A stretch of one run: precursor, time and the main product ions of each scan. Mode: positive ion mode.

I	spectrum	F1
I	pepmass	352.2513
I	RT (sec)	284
M/Z	RelativeIntensity
93.0455	0.142
110.0673	0.118
131.0941	0.159
142.0458	0.106
147.1114	0.097
156.0763	0.150
156.1017	0.131
174.1394	0.125
183.0995	0.123
183.1686	0.110
196.1010	0.106
198.1183	0.201
232.1749	0.131
246.2317	0.112
266.1693	0.142
271.2116	0.108
273.1869	0.169
274.1968	0.091
278.1811	0.163
280.2024	0.129
291.1985	0.110
312.0534	0.082
312.1920	0.131
334.1866	0.127
334.2357	1.000
335.2422	0.357
350.1920	0.214
350.2257	0.146
//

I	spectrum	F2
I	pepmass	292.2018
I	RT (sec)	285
M/Z	RelativeIntensity
242.2467	0.135
245.1920	0.041
254.2497	0.085
255.2476	0.065
272.2590	0.097
273.1871	1.000
273.2601	0.066
274.1879	0.119
275.1926	0.043
290.2686	0.920
//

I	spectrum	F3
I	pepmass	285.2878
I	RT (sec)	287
M/Z	RelativeIntensity
110.9747	0.037
152.1163	0.041
167.1064	0.051
184.1787	0.056
215.1831	0.046
225.2180	0.044
240.2311	0.708
241.2345	0.075
245.2300	0.034
249.1512	0.048
255.1813	0.040
265.2566	0.036
266.1839	0.029
266.2414	0.038
274.1173	0.030
283.2131	0.059
285.2863	1.000
//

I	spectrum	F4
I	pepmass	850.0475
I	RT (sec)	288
M/Z	RelativeIntensity
175.9895	0.073
187.1494	0.069
217.0950	0.070
224.1217	0.107
245.9331	0.114
247.0018	0.080
248.9193	0.083
279.9413	0.080
309.1657	0.073
316.2863	0.098
319.9378	0.102
390.2346	0.075
431.9429	0.075
440.2787	0.073
453.1571	0.069
453.9674	0.088
455.2850	0.074
523.9569	0.090
531.3537	0.091
535.2021	0.079
543.9600	0.073
563.9700	0.091
675.9806	0.209
681.3809	0.080
808.0009	1.000
809.0117	0.380
848.4584	0.100
850.0449	0.559
//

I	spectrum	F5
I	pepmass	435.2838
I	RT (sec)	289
M/Z	RelativeIntensity
121.0443	0.212
136.0754	0.218
139.0561	0.209
142.9467	0.260
165.0938	0.187
167.1128	0.133
190.1589	0.120
259.0946	0.130
263.1660	0.161
267.1486	0.187
278.1278	0.180
281.1175	0.133
285.1285	0.212
289.1174	0.218
293.1372	0.174
330.2785	0.161
339.6651	0.196
353.1892	0.225
365.1981	0.155
372.2950	0.193
373.2717	0.329
394.1856	0.123
415.2592	0.218
417.2620	0.155
418.2410	0.155
421.1734	0.130
431.1811	0.171
433.2661	1.000
//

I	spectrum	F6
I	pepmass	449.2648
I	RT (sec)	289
M/Z	RelativeIntensity
82.0613	0.204
97.0667	0.112
121.0405	0.222
153.1269	0.103
168.0771	0.143
175.0407	0.112
176.0758	0.090
182.1100	0.088
185.0800	0.135
185.0981	0.090
201.1268	0.096
214.1147	0.112
233.0676	0.107
241.0864	0.116
249.1135	0.105
250.2559	0.116
253.2080	0.108
259.1523	0.090
268.2683	0.123
269.2613	0.112
295.2251	0.107
341.2555	0.119
353.2681	0.112
378.2692	0.112
417.3215	0.088
431.2556	0.356
432.2526	0.272
449.2634	1.000
//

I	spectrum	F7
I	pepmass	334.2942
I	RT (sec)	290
M/Z	RelativeIntensity
122.0603	0.129
124.0793	0.109
135.1194	0.138
137.0635	0.105
139.0514	0.100
149.0594	0.112
167.0705	0.071
191.0704	0.061
244.1754	0.058
250.2523	0.105
253.1750	0.083
257.2253	0.077
263.1657	0.082
269.2656	0.083
280.2705	0.274
290.2123	0.044
294.2133	0.078
298.2512	0.070
299.2747	0.071
316.2800	0.197
317.2422	0.077
326.1277	0.090
326.2305	0.082
334.2977	1.000
//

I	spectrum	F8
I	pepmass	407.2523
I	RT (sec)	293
M/Z	RelativeIntensity
93.0464	0.012
101.0620	0.019
107.0921	0.015
121.0391	0.150
122.0452	0.022
129.0518	0.017
139.0577	0.021
164.1550	0.020
175.1428	0.013
189.0834	0.015
200.9683	0.016
205.0897	0.014
215.1742	0.018
245.1315	0.015
253.1562	0.015
291.1308	0.016
301.0328	0.015
306.2173	0.015
315.2373	0.016
332.2580	0.015
333.2125	0.022
339.2171	0.023
350.1342	0.012
362.2195	0.013
389.2404	0.187
390.2542	0.084
405.2387	0.030
407.2522	1.000
//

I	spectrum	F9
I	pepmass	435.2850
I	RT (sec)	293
M/Z	RelativeIntensity
101.0609	0.092
125.0556	0.061
139.0521	0.186
217.0737	0.058
219.0861	0.067
228.2051	0.071
231.1337	0.067
252.2424	0.059
259.0831	0.064
259.1317	0.076
273.0763	0.058
274.0890	0.074
280.1964	0.086
321.1500	0.076
327.0532	0.061
329.0562	0.058
331.2306	0.069
334.2668	0.134
360.0764	0.071
373.0626	0.066
373.3009	0.055
377.2362	0.071
403.1081	0.062
404.1024	0.102
433.1566	0.147
433.2128	0.143
433.2583	0.141
435.2829	1.000
//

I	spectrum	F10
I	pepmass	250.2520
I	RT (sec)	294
M/Z	RelativeIntensity
91.0559	0.693
97.0822	0.580
159.1256	1.000
163.8113	0.216
219.1456	0.591
240.1307	0.682
248.2427	0.648
//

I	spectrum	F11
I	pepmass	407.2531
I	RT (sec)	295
M/Z	RelativeIntensity
93.0451	0.010
94.0740	0.010
95.0893	0.010
97.0639	0.016
101.0659	0.010
111.0475	0.013
121.0404	0.074
123.0399	0.012
123.1154	0.010
129.0536	0.014
137.1314	0.012
147.1073	0.010
152.0754	0.009
153.0878	0.013
171.1403	0.024
205.1937	0.023
246.1404	0.009
248.1982	0.013
251.1982	0.010
265.1383	0.011
278.1876	0.009
329.2481	0.009
387.2387	0.009
389.2424	0.175
390.2438	0.034
391.2520	0.015
392.2419	0.010
407.2534	1.000
//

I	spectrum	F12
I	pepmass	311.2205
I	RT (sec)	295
M/Z	RelativeIntensity
117.0711	0.291
123.1159	0.256
155.1458	0.291
161.1015	0.260
179.1037	0.410
189.1103	0.264
219.1689	0.203
231.1322	0.101
245.1478	0.291
250.7753	0.048
251.2858	0.097
251.8702	0.128
253.0721	0.172
269.2162	0.203
271.2535	0.251
275.1933	0.273
287.0902	0.172
293.2071	0.322
309.1970	0.493
309.2392	0.238
311.2239	1.000
//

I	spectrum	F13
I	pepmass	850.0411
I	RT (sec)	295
M/Z	RelativeIntensity
120.0786	0.059
207.0656	0.046
227.9258	0.070
245.9407	0.055
275.9246	0.061
280.9180	0.044
306.1353	0.043
307.9786	0.061
344.9284	0.066
359.9436	0.062
432.9955	0.049
452.9367	0.070
455.1809	0.047
478.2327	0.052
487.2653	0.046
523.4627	0.051
543.9648	0.093
558.3198	0.051
564.0416	0.044
675.9791	0.149
695.9750	0.054
715.4767	0.066
807.9119	0.047
807.9958	1.000
809.0024	0.147
809.9969	0.046
847.4891	0.055
850.0428	0.483
//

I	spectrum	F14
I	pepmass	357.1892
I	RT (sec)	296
M/Z	RelativeIntensity
99.0799	0.075
109.1025	0.056
115.0875	0.075
153.1254	0.063
159.0737	0.081
165.1032	0.058
206.1178	0.068
211.0731	0.070
212.1676	0.052
213.0719	0.068
216.0954	0.068
224.0837	0.056
234.1017	0.080
247.2094	0.058
250.1276	0.056
254.2470	1.000
255.2512	0.156
280.2021	0.086
300.1799	0.056
311.2280	0.055
321.2565	0.068
340.2249	0.076
341.2480	0.236
342.2554	0.097
355.2425	0.154
355.2906	0.125
355.3247	0.056
357.1908	0.599
//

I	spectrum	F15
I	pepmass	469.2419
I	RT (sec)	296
M/Z	RelativeIntensity
132.1035	0.119
169.0952	0.121
171.1386	0.437
172.1023	0.128
188.1514	0.141
215.1666	0.156
223.1403	0.267
225.1133	0.304
227.1338	0.158
239.1267	0.368
243.1678	0.148
245.1376	0.138
257.1506	0.123
265.1698	0.203
285.1588	0.131
292.1120	0.173
295.1398	0.128
330.2293	0.133
335.1987	0.128
356.2025	0.128
403.2866	0.133
424.2903	0.121
452.3012	0.136
453.3074	0.244
454.3084	0.203
467.2187	0.183
467.2683	0.198
469.2383	1.000
//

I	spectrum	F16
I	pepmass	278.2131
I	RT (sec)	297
M/Z	RelativeIntensity
111.1144	0.286
117.0691	0.225
161.0880	0.165
166.0851	0.286
166.1227	0.294
195.0997	0.152
207.1372	0.225
212.9978	0.238
225.1659	0.446
242.1972	0.191
273.1325	0.325
278.2160	1.000
//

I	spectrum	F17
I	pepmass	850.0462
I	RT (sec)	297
M/Z	RelativeIntensity
101.0619	0.092
135.1142	0.057
153.0931	0.088
176.9783	0.078
217.1080	0.060
249.1837	0.065
265.0097	0.061
268.0042	0.094
305.1895	0.073
316.2896	0.079
317.1667	0.063
320.1591	0.093
335.0903	0.093
420.2453	0.056
451.9590	0.080
522.9813	0.088
527.2158	0.068
563.9529	0.176
564.9461	0.067
579.2134	0.082
623.3008	0.055
666.1411	0.081
675.9967	0.118
678.9736	0.068
694.0219	0.100
807.9988	1.000
808.9952	0.111
850.0483	0.460
//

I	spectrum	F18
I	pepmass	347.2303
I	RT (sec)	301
M/Z	RelativeIntensity
143.1000	0.244
159.1134	0.151
170.0707	0.172
173.1348	0.186
189.0805	0.172
197.1213	0.320
207.1194	0.203
216.1168	0.177
223.0867	0.180
258.1843	0.122
266.2160	0.183
287.2034	0.180
289.2251	0.186
295.2216	0.172
300.1812	0.044
303.1885	0.099
305.2487	0.201
310.3057	0.105
316.1792	0.110
328.1717	0.183
329.0183	0.172
329.2584	0.169
331.0670	0.099
331.7850	0.035
345.2130	0.224
345.2822	0.462
347.2254	1.000
//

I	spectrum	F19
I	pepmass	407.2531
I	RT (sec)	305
M/Z	RelativeIntensity
87.0421	0.011
95.0842	0.010
97.1003	0.011
121.0402	0.120
122.0470	0.010
137.1324	0.013
139.0496	0.036
155.1345	0.012
189.1674	0.011
205.1882	0.017
209.0951	0.011
251.1999	0.010
311.2238	0.012
389.2462	0.234
390.2515	0.029
391.2504	0.013
405.1632	0.012
405.2541	0.020
407.2539	1.000
//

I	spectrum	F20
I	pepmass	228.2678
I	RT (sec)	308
M/Z	RelativeIntensity
112.1192	0.113
121.1043	0.141
125.0567	0.096
133.1055	0.130
135.1161	0.139
167.1135	0.127
169.0901	0.082
173.1111	0.098
175.1469	0.216
183.0976	0.053
184.1966	0.084
191.1739	0.153
209.1515	0.058
211.1991	0.096
228.2638	1.000
//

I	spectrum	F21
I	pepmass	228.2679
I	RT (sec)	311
M/Z	RelativeIntensity
91.0562	0.245
97.0696	0.142
107.0831	0.181
135.1195	0.303
139.0728	0.177
149.1290	0.458
153.1278	0.213
154.1259	0.332
158.9439	0.139
159.9043	0.110
177.1291	0.513
178.0314	0.090
195.1377	0.106
209.0860	0.155
209.1235	0.142
209.1503	1.000
209.1964	0.277
211.1372	0.168
228.2653	0.674
//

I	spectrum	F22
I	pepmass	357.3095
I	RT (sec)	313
M/Z	RelativeIntensity
85.0294	0.471
123.1183	0.455
144.1066	0.331
163.1091	0.195
169.1262	0.300
171.1361	0.335
206.1629	0.218
211.1343	0.198
213.1608	0.179
215.2033	0.191
219.1244	0.218
228.0549	0.167
231.2111	0.187
232.1334	0.191
249.0847	0.171
268.2570	0.358
277.2113	0.234
279.2461	0.234
284.1879	0.183
293.2085	0.214
294.2803	0.455
295.1925	0.175
299.2208	0.591
300.2261	0.346
311.3066	0.222
314.2752	0.191
340.2851	0.284
357.3062	1.000
//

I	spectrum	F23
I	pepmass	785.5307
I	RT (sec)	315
M/Z	RelativeIntensity
268.2623	1.000
269.2648	0.321
370.7155	0.041
371.3274	0.751
372.3279	0.182
437.1918	0.058
//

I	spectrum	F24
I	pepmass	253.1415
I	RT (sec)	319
M/Z	RelativeIntensity
83.0846	0.818
122.1607	0.507
127.0315	0.740
166.0575	1.000
171.1435	0.688
177.1676	0.247
234.0951	0.467
235.2212	0.675
237.2193	0.818
//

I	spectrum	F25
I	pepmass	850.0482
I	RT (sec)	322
M/Z	RelativeIntensity
175.9887	0.048
228.9063	0.049
230.2387	0.045
239.1527	0.067
247.9259	0.044
312.1478	0.040
319.9233	0.052
339.9505	0.070
359.9541	0.125
367.2087	0.048
382.1309	0.040
408.2477	0.047
461.9979	0.043
471.9641	0.060
473.2533	0.043
490.3134	0.044
541.9595	0.041
543.9676	0.114
563.9691	0.057
675.9854	0.134
695.9820	0.059
733.4465	0.044
805.0536	0.052
808.0004	1.000
809.0098	0.130
816.5114	0.050
847.0183	0.042
850.0556	0.254
//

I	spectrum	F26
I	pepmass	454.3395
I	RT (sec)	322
M/Z	RelativeIntensity
105.0691	0.126
125.0603	0.181
131.0596	0.089
153.0640	0.138
160.9644	0.115
166.0591	0.109
179.0667	0.130
194.1208	0.118
206.0442	0.097
208.1478	0.204
222.0291	0.134
227.1230	0.103
246.1821	0.146
253.1417	0.126
259.1967	0.126
260.1136	0.138
267.1180	0.155
277.1758	0.200
289.1553	0.093
301.1830	0.132
313.2176	0.093
314.0331	0.126
401.2231	0.124
410.1151	0.159
420.3195	0.111
452.2689	0.206
452.3215	0.188
454.3445	1.000
//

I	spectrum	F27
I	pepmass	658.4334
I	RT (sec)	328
M/Z	RelativeIntensity
117.0933	0.116
142.0323	0.081
161.1308	0.108
175.1078	0.114
183.1024	0.117
191.1009	0.087
225.1132	0.126
225.2228	0.135
241.0845	0.098
242.2460	0.084
260.1564	0.137
285.1666	0.101
308.2962	0.227
326.3110	0.282
327.1139	0.098
337.1046	0.352
338.1048	0.099
339.1247	0.122
341.1941	0.089
344.3162	1.000
345.2235	0.081
345.3201	0.334
347.2235	0.084
391.2279	0.164
458.2357	0.090
635.3360	0.126
637.4177	0.104
656.4070	0.087
//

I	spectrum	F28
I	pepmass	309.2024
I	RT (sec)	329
M/Z	RelativeIntensity
100.1114	0.039
157.0978	0.041
164.1149	0.027
167.1097	0.053
175.1451	0.030
193.1141	0.030
245.2231	0.022
247.1933	0.051
275.2048	0.030
277.2131	0.035
279.2825	0.024
291.1816	0.032
293.1539	0.038
293.2095	0.158
293.2465	0.017
307.1855	0.035
309.2032	1.000
//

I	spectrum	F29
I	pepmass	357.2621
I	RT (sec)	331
M/Z	RelativeIntensity
93.0730	0.169
104.0703	1.000
109.1028	0.237
151.1135	0.234
189.1481	0.169
190.1610	0.197
194.1623	0.190
201.1068	0.163
202.1054	0.220
211.1390	0.302
215.1696	0.230
241.2236	0.319
255.1296	0.220
263.2300	0.329
264.2447	0.217
285.1152	0.319
291.1937	0.332
294.2092	0.176
294.2221	0.220
297.2541	0.186
321.2341	0.576
323.2669	0.285
325.2179	0.247
337.2117	0.183
337.2640	0.186
340.2476	0.227
341.1667	0.169
355.2631	0.227
//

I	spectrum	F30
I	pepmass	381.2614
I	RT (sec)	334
M/Z	RelativeIntensity
135.1186	0.114
166.0856	0.143
173.0791	0.164
175.1368	0.161
185.0113	0.149
195.1413	0.123
198.1101	0.158
237.1540	0.161
237.2197	0.219
241.1409	0.096
278.1478	0.146
281.2170	0.117
285.2353	0.161
286.1746	0.114
331.2039	0.117
335.2169	0.117
339.1917	0.269
348.1724	0.140
363.2502	0.175
363.8788	0.099
364.2536	0.181
365.2484	0.137
365.2879	0.152
379.1522	0.146
379.2051	0.257
379.2395	0.284
379.2710	0.219
381.2586	1.000
//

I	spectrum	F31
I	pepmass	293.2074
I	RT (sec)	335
M/Z	RelativeIntensity
109.1319	0.122
143.0863	0.312
151.1031	0.254
199.0412	0.215
212.9759	0.237
216.1337	0.186
221.1531	0.237
235.1189	0.237
235.2094	0.416
270.0230	0.179
275.1926	0.118
277.2139	0.226
291.1903	0.380
293.2088	1.000
//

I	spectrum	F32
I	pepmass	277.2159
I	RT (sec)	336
M/Z	RelativeIntensity
87.0430	0.753
99.0794	0.776
109.1026	0.788
121.1068	0.835
131.0845	0.624
133.0972	0.576
135.1153	0.588
161.1337	0.635
165.0689	0.694
166.1006	0.412
167.1185	0.306
179.1042	0.424
191.0845	1.000
191.1808	0.624
201.1653	0.494
203.1738	0.894
221.1171	0.353
245.1204	0.788
257.2134	0.600
261.1419	0.459
//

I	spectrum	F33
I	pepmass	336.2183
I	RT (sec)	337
M/Z	RelativeIntensity
82.0267	0.523
97.0617	0.131
109.1003	0.374
133.0868	0.140
171.1362	0.308
173.1126	0.477
177.1657	0.757
191.1350	0.224
221.1510	0.598
237.1817	0.299
245.1422	0.523
245.2240	0.327
273.0203	0.374
274.1625	0.766
277.1250	0.607
277.2162	0.710
281.2427	0.430
283.2529	0.607
299.1203	0.645
299.2472	0.430
301.2415	0.486
317.2187	0.495
319.2215	1.000
334.2492	0.346
//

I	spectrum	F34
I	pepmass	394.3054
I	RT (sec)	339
M/Z	RelativeIntensity
125.0647	0.327
135.0793	0.222
146.1142	0.286
155.1062	0.331
156.0846	0.308
165.0773	0.267
177.0910	0.154
178.1277	0.158
185.1310	0.199
187.1129	0.263
199.1666	0.583
206.1478	0.188
258.1979	0.188
262.1845	0.195
278.2157	0.158
291.2205	0.263
297.2554	0.188
305.2383	0.214
333.2544	0.184
334.2956	0.143
338.1737	0.214
350.3341	0.211
357.2399	0.192
358.1740	0.184
376.2143	0.139
377.2211	0.180
392.2797	0.203
394.3006	1.000
//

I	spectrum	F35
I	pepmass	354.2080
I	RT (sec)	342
M/Z	RelativeIntensity
81.0557	0.320
93.0727	0.384
109.0996	0.504
128.0681	0.832
160.0473	0.432
173.1346	0.536
175.1443	0.296
180.0828	0.344
245.1536	0.416
249.1410	0.568
251.1605	0.288
263.2357	0.448
265.1751	0.544
310.2698	0.320
313.1834	1.000
313.2941	0.792
314.1801	0.464
318.2619	0.464
322.2343	0.392
331.2936	0.496
332.1982	0.664
333.1792	0.424
334.1842	0.280
335.1602	0.552
337.1654	0.672
337.2354	0.384
338.2546	0.328
352.2231	0.960
//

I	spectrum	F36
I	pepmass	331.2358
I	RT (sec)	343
M/Z	RelativeIntensity
83.0212	0.080
85.1026	0.069
90.0553	0.067
113.0637	0.061
116.0789	0.062
116.1112	0.095
139.1091	0.063
151.0959	0.062
177.1250	0.066
183.1188	0.092
193.1199	0.064
211.1547	0.063
221.1977	0.101
225.1219	0.054
227.1477	0.097
251.2068	0.117
253.2165	0.061
271.2032	1.000
272.2155	0.155
278.2151	0.080
285.2033	0.061
286.1818	0.080
295.2553	0.073
312.2142	0.055
313.2295	0.061
315.2386	0.072
329.2108	0.095
329.2702	0.145
//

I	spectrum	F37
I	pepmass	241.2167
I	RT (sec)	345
M/Z	RelativeIntensity
123.1125	0.500
143.1045	0.458
153.1296	0.842
157.1197	0.567
164.1488	0.375
173.1562	0.358
181.0793	0.558
222.9765	0.408
223.2053	1.000
224.0975	0.408
225.1836	0.433
//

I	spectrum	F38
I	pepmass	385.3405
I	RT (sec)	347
M/Z	RelativeIntensity
84.0749	0.440
95.0896	0.462
104.0733	0.743
112.0791	0.553
130.0876	0.576
130.1013	0.348
132.1030	0.440
150.1363	0.523
163.1143	0.621
175.1042	1.000
179.0708	0.477
179.1055	0.356
198.1476	0.462
214.1687	0.523
245.2240	0.538
247.2357	0.409
249.0690	0.492
271.1696	0.394
280.2937	0.492
322.2387	0.394
326.3075	0.371
327.2517	0.348
337.1782	0.356
337.2472	0.523
367.3055	0.492
369.2775	0.477
383.2693	0.788
383.3072	0.417
//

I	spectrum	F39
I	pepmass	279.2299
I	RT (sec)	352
M/Z	RelativeIntensity
81.0717	0.135
95.0832	0.067
97.1038	0.080
123.1140	0.081
137.1368	0.094
139.1050	0.073
147.1160	0.089
161.1294	0.078
166.0914	0.081
168.1504	0.088
173.1331	0.088
177.1298	0.056
181.1144	0.060
191.1409	0.120
203.1698	0.070
209.1570	0.087
232.1859	0.049
237.2151	0.077
242.1550	0.058
260.2096	0.065
262.2538	0.027
277.2034	0.110
279.2282	1.000
//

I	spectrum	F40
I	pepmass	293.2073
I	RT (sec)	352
M/Z	RelativeIntensity
83.0812	0.107
95.0487	0.151
124.0872	0.029
133.0966	0.133
139.1084	0.120
169.0870	0.144
171.1318	0.081
189.1210	0.083
193.1602	0.068
197.1536	0.099
220.1809	0.069
237.1030	0.071
247.2025	0.062
257.1943	0.101
275.2095	0.087
277.2184	0.088
291.1932	0.364
291.2344	0.142
293.2067	1.000
//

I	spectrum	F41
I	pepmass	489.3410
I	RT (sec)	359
M/Z	RelativeIntensity
99.0846	0.076
108.0551	0.054
127.1182	0.064
131.0812	0.059
133.0721	0.055
133.0876	0.077
143.1057	0.052
177.1056	0.053
189.1685	0.101
191.1916	0.068
205.1296	0.053
206.1529	0.062
244.1615	0.056
245.1894	0.061
289.1914	0.063
383.1437	0.052
385.2195	0.053
420.1684	0.071
437.1870	0.066
442.1852	0.061
451.2551	0.069
451.3329	0.056
466.2210	0.054
469.3224	0.060
470.3264	0.112
486.3735	0.168
487.3415	0.149
489.3448	1.000
//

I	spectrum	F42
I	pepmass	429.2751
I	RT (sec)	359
M/Z	RelativeIntensity
93.0655	0.040
95.0848	0.031
113.0611	0.036
121.0431	0.037
137.0946	0.031
139.0542	0.039
147.0780	0.036
169.0795	0.031
169.1171	0.030
201.1393	0.034
217.0831	0.061
217.1229	0.038
218.0808	0.030
261.1937	0.038
265.1040	0.031
287.1475	0.042
307.1602	0.031
322.3119	0.060
323.3116	0.124
324.3255	0.073
343.2023	0.033
411.2656	0.295
412.2635	0.124
412.3057	0.056
413.2175	0.034
413.2800	0.048
427.3848	0.061
429.2773	1.000
//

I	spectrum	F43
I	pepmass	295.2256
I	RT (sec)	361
M/Z	RelativeIntensity
98.9922	0.468
109.0987	0.725
121.1065	0.312
149.1335	0.486
153.1218	0.376
193.1227	0.569
195.1715	0.440
199.1402	0.385
237.2148	0.211
237.8544	0.101
243.2153	0.294
255.2240	0.486
256.2372	0.275
256.2608	0.266
261.2135	0.670
263.2311	0.514
277.2115	0.817
279.2067	0.459
279.2533	0.413
293.2059	1.000
//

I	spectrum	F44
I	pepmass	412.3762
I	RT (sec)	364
M/Z	RelativeIntensity
95.0862	0.300
133.1032	0.345
149.0639	0.322
165.1236	0.267
175.1151	0.583
175.1543	0.400
177.1280	0.372
189.1266	0.372
195.1363	0.378
201.1815	0.444
224.1331	0.400
245.0666	0.300
251.1052	0.378
255.2450	0.706
256.2358	0.378
272.2467	0.484
273.2530	0.561
279.1884	0.361
281.2191	0.283
293.2465	0.372
312.2901	1.000
326.1952	0.267
352.2225	0.317
364.1819	0.306
365.2759	0.467
395.2722	0.505
397.3192	0.267
410.2249	0.394
//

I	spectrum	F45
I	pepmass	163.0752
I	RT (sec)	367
M/Z	RelativeIntensity
105.0352	0.252
163.0745	1.000
//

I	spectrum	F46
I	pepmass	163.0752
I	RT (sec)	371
M/Z	RelativeIntensity
105.0325	0.649
107.0863	0.127
163.0732	1.000
//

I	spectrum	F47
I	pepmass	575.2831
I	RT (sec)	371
M/Z	RelativeIntensity
133.1022	0.009
147.1123	0.011
171.0964	0.010
209.1557	0.009
213.0445	0.010
239.0848	0.013
265.0980	0.021
275.1718	0.012
291.1972	0.012
293.2040	0.013
305.2009	0.013
306.2160	0.014
307.2121	0.012
309.1345	0.010
327.2003	0.020
379.2438	0.010
455.3352	0.059
456.3340	0.018
471.3246	0.014
495.3394	0.026
555.3484	0.011
557.3162	0.012
557.4437	0.010
572.3719	0.010
573.3522	0.012
573.3920	0.011
573.4285	0.013
575.2826	1.000
//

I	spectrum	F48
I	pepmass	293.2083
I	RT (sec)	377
M/Z	RelativeIntensity
81.0661	0.026
91.0509	0.026
135.1163	0.016
147.1129	0.031
161.1349	0.021
163.1392	0.020
165.1339	0.027
167.1089	0.024
172.1363	0.027
180.0685	0.024
191.1092	0.022
197.1381	0.034
200.0609	0.019
210.1533	0.024
211.1669	0.032
220.0141	0.026
221.1730	0.015
248.1723	0.022
253.2137	0.031
254.1007	0.021
275.1731	0.022
275.1947	0.021
275.2425	0.018
277.2129	0.049
289.1400	0.015
291.1972	0.039
291.2719	0.020
293.2071	1.000
//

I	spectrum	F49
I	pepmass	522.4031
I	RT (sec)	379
M/Z	RelativeIntensity
82.0774	0.028
99.0384	0.032
110.1062	0.035
120.0669	0.032
135.1167	0.029
139.0693	0.032
143.1081	0.031
159.1135	0.035
175.0853	0.031
179.0704	0.048
183.1178	0.031
185.1044	0.033
187.1476	0.031
195.0983	0.029
202.1307	0.030
215.0844	0.036
227.1982	0.127
248.1400	0.040
271.2060	0.029
310.2317	0.030
313.2165	0.039
383.2433	0.031
386.2764	0.032
449.3883	0.065
476.4066	0.056
519.3561	0.079
520.3558	0.045
522.4042	1.000
//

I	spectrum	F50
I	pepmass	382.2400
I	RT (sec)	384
M/Z	RelativeIntensity
99.1182	0.169
102.0530	0.111
109.0659	0.157
129.0597	0.155
165.0343	0.135
180.1340	0.075
185.0262	0.198
195.0437	0.138
199.1429	0.099
218.0558	0.111
232.0759	0.118
286.2721	0.135
321.2425	0.176
329.9901	0.053
331.2006	0.116
336.2805	0.051
341.2188	0.756
342.2156	0.203
343.2019	0.130
343.2997	0.145
359.2234	1.000
363.2484	0.106
363.3060	0.205
378.1103	0.053
380.2529	0.077
380.2927	0.164
//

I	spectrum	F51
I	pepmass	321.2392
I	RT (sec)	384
M/Z	RelativeIntensity
99.0814	0.223
125.0989	0.157
133.1049	0.223
145.0610	0.162
151.0965	0.178
174.9986	0.142
175.1338	0.104
179.1404	0.211
180.1047	0.119
185.1056	0.066
191.1424	0.063
219.1763	0.162
244.1815	0.122
277.2235	0.135
281.2599	0.104
284.8566	0.086
285.2293	0.135
301.2108	0.391
302.2328	0.190
303.2227	0.178
305.1891	0.094
319.2236	1.000
//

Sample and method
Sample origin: Homo sapiens
MS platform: maXis
Preparation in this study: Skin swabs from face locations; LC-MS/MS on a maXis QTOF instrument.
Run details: treatment: Colgate facial cleanser; time: day 14, 4 hours after use; material: facial skin swab
Data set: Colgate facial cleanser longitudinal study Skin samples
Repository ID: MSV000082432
